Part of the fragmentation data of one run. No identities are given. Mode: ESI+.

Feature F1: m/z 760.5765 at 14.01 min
183.971; 100
184.976; 28
185.968; 13

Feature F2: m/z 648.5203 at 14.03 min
189.128; 2
201.056; 8
203.058; 8
259.262; 4
269.173; 21
287.143; 46
327.144; 100
487.330; 42
613.463; 2
631.338; 31

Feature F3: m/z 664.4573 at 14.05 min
551.201; 11
552.194; 26
607.272; 34
608.243; 100

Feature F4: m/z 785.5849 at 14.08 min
183.958; 100
184.989; 25
185.957; 11

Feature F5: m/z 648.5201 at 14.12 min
189.085; 2
199.205; 2
201.071; 9
203.074; 6
259.274; 4
269.137; 22
287.137; 41
327.183; 100
487.339; 45
631.330; 30

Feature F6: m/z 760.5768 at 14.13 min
184.004; 100
185.004; 27
185.980; 11

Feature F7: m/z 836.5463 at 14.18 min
373.243; 9
443.118; 7
487.116; 18
508.261; 21
509.252; 3
552.210; 56
651.366; 100
691.087; 3
691.615; 5
738.563; 7
749.516; 4
793.515; 23

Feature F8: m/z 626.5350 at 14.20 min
264.283; 2
327.202; 24
328.165; 15
329.292; 6
339.274; 6
340.293; 3
463.369; 8
464.336; 29
465.314; 100
609.402; 8

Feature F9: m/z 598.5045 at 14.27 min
147.041; 6
149.079; 6
161.012; 7
163.074; 7
173.031; 4
175.114; 7
185.130; 4
189.153; 6
199.189; 4
203.046; 5
245.135; 12
263.137; 23
269.184; 4
301.294; 6
313.200; 40
317.204; 8
319.223; 39
327.169; 42
328.196; 15
337.220; 21
339.253; 13
437.282; 100
438.289; 74
507.409; 10
525.405; 14
543.507; 11
581.393; 12
582.371; 8

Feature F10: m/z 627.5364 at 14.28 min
203.204; 2
269.150; 5
327.235; 5
328.143; 4
339.214; 2
341.295; 100
465.326; 13
466.341; 14

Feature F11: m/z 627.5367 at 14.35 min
203.098; 3
269.132; 5
327.206; 6
328.229; 5
341.241; 100
464.367; 4
465.334; 22
466.336; 18
609.429; 3
610.514; 2

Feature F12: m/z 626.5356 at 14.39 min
264.203; 2
327.193; 25
328.190; 11
329.287; 6
339.292; 3
340.265; 2
463.405; 8
464.432; 33
465.333; 100
609.422; 8

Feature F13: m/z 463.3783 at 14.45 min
106.955; 9
108.927; 16
118.998; 12
120.979; 28
122.961; 12
126.940; 42
131.070; 8
132.988; 17
134.997; 24
137.107; 7
147.035; 17
149.043; 25
161.039; 23
163.053; 25
171.006; 7
175.063; 23
177.053; 14
185.038; 8
189.040; 17
201.050; 24
203.048; 7
235.055; 6
245.141; 37
249.077; 10
263.150; 89
301.194; 15
319.216; 100
389.254; 18

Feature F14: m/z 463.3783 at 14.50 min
107.077; 9
108.967; 17
118.976; 11
120.979; 27
123.004; 13
126.956; 47
132.981; 20
135.003; 23
137.037; 9
144.953; 9
147.012; 16
149.011; 25
161.014; 25
163.114; 23
175.042; 28
177.037; 15
185.063; 8
189.142; 14
199.074; 7
201.059; 25
203.132; 9
235.199; 8
245.183; 43
249.084; 9
263.158; 99
301.186; 12
319.195; 100
389.318; 18

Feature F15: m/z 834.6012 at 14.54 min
207.993; 23
309.184; 9
319.047; 6
482.233; 5
550.433; 23
575.504; 4
649.268; 11
651.961; 5
670.545; 3
736.543; 10
737.588; 7
746.727; 2
747.499; 100
774.477; 19
775.216; 21
775.753; 17
816.719; 12

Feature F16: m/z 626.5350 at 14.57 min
327.188; 23
328.225; 7
329.308; 3
339.267; 4
463.370; 5
464.353; 20
465.322; 100
609.466; 9

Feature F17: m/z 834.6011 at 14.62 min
207.934; 23
524.149; 37
524.721; 10
550.264; 12
568.353; 8
577.489; 4
649.543; 37
654.455; 6
672.767; 4
693.773; 9
747.365; 100
749.495; 6
774.531; 10
775.476; 46
816.767; 6

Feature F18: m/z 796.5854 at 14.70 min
183.972; 100
269.174; 2
341.397; 6
510.360; 3
526.473; 3
616.532; 10
627.432; 89
634.477; 4
653.593; 2
654.564; 3
655.429; 37
737.289; 18
753.430; 2

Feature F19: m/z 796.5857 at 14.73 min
183.955; 100
264.293; 4
341.402; 5
510.476; 2
526.433; 2
613.259; 3
616.524; 7
627.398; 62
634.551; 4
655.364; 17
737.399; 28
753.504; 5

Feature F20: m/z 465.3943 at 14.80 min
106.935; 3
108.984; 12
111.068; 2
120.968; 14
123.100; 5
126.949; 32
131.045; 2
132.994; 2
135.001; 19
136.974; 4
149.035; 12
151.004; 6
153.014; 4
163.056; 9
165.040; 5
177.045; 4
191.047; 3
201.062; 7
205.109; 2
247.168; 27
263.156; 3
264.180; 4
265.166; 100
320.211; 6
321.236; 10
391.297; 11

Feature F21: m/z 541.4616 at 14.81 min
131.152; 4
145.149; 6
147.125; 3
157.128; 4
159.156; 15
161.090; 4
173.163; 13
175.105; 16
177.189; 5
183.222; 4
187.150; 6
191.182; 8
197.196; 9
201.203; 15
211.229; 12
213.232; 4
215.188; 81
225.138; 12
227.185; 7
229.094; 7
239.174; 7
243.184; 11
255.210; 5
267.144; 100
285.118; 90
303.359; 4
485.441; 3
523.401; 26

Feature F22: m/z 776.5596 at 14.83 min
385.337; 20
392.223; 100
448.684; 2
733.579; 4
758.573; 12

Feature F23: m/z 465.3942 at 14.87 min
106.938; 3
108.972; 13
110.998; 3
120.966; 14
122.980; 6
126.962; 37
135.002; 20
137.031; 4
148.995; 12
150.998; 6
152.993; 4
163.022; 7
165.030; 5
177.086; 3
191.036; 3
201.122; 6
247.180; 28
264.102; 2
265.171; 100
303.313; 2
320.234; 2
321.217; 10
391.294; 8
447.353; 2

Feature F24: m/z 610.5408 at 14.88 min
220.971; 8
267.081; 10
281.032; 8
283.295; 10
311.239; 7
313.299; 29
337.132; 14
354.421; 4
355.001; 100
370.889; 3
466.338; 7
564.353; 2
575.413; 23
591.333; 3
592.340; 33
593.230; 12

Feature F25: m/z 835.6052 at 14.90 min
303.364; 5
309.319; 15
478.491; 9
506.539; 11
507.416; 8
523.222; 7
524.091; 3
524.593; 13
525.453; 30
550.367; 21
551.501; 7
552.416; 19
569.037; 15
569.581; 6
576.590; 5
650.400; 6
652.234; 5
655.725; 16
672.833; 14
703.680; 7
737.601; 7
747.223; 6
748.487; 100
749.047; 9
773.506; 8
775.432; 22
776.387; 13
789.679; 6

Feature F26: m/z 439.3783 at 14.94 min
108.966; 48
111.042; 7
122.993; 30
124.978; 10
126.941; 100
137.104; 16
138.896; 3
150.990; 11
165.007; 8
221.162; 11
239.025; 77
257.194; 2
295.279; 3
383.070; 3
421.328; 2

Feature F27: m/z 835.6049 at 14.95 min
234.188; 6
309.870; 4
485.182; 2
494.232; 3
506.434; 14
507.316; 3
525.407; 4
550.187; 7
551.364; 8
557.409; 4
568.349; 8
571.417; 3
575.636; 2
577.311; 4
650.502; 8
651.364; 2
652.694; 11
693.966; 3
694.499; 5
747.693; 4
748.429; 100
774.207; 12
775.044; 3
775.583; 14
776.401; 15
776.915; 10
790.410; 4

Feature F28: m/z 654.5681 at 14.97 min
159.092; 24
169.048; 24
171.050; 24
202.234; 18
223.069; 26
269.227; 35
295.342; 19
327.235; 22
328.139; 19
341.424; 98
342.364; 38
355.249; 100
356.296; 63
357.438; 36
367.400; 42
368.357; 38
369.395; 31
381.461; 26
463.337; 35
464.337; 85
465.410; 78
491.420; 47
492.338; 78
493.451; 97
510.480; 28
511.466; 24
636.504; 22
637.278; 28

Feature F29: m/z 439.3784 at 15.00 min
108.993; 47
111.098; 7
122.994; 28
125.020; 10
126.947; 100
136.964; 18
139.069; 4
151.088; 10
165.031; 7
179.104; 3
221.123; 8
239.046; 89
295.275; 3
383.202; 3

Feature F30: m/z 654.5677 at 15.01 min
157.188; 15
171.177; 15
185.090; 21
201.125; 10
264.256; 14
283.264; 22
311.236; 11
339.274; 12
341.385; 36
342.375; 26
343.411; 19
355.336; 58
356.325; 29
357.406; 10
367.311; 39
368.332; 18
381.354; 10
463.429; 33
464.321; 100
465.444; 43
491.527; 21
492.457; 64
493.460; 66
509.405; 18
510.226; 32
609.482; 12
636.533; 50
637.567; 21

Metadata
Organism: Mus musculus
Acquired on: LTQ-FT Thermo Scientific
Genotype: wild type
Method: phospholipid positive mode LC-MS, FT-ICR
Material: hepatocyte lipid droplets
Treatment: fed normal chow diet
Project: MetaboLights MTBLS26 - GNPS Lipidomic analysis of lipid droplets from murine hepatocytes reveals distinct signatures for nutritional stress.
